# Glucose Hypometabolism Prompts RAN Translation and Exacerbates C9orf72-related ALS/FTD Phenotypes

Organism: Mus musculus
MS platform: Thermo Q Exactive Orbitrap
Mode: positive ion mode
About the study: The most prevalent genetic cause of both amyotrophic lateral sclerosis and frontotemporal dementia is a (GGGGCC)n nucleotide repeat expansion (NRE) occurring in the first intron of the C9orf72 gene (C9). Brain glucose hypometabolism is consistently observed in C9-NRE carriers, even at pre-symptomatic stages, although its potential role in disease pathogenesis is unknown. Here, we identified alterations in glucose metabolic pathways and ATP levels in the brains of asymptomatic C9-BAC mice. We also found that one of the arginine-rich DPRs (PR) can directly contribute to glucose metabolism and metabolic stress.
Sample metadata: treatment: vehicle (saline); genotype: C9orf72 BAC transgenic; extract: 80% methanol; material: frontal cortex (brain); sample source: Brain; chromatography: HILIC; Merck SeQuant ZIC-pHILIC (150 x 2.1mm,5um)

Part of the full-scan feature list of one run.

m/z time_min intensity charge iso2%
147.112 15.06 1.5e7 1 1
148.116 15.06 1.0e6 1 -
114.066 15.17 1.2e6 - -
104.070 15.21 1.3e6 - -
215.015 15.25 4.8e5 1 -
181.028 15.30 5.6e5 1 -
114.091 15.34 1.3e6 - -
158.153 15.34 8.7e5 - -
464.080 15.51 1.3e6 1 4
175.118 15.53 4.4e7 1 -
176.116 15.55 6.2e5 1 -
171.149 15.85 7.5e5 - -
112.087 15.94 6.3e5 - -
128.953 17.16 4.4e5 - -
180.159 17.27 1.4e6 - -
163.132 17.32 5.4e6 - -
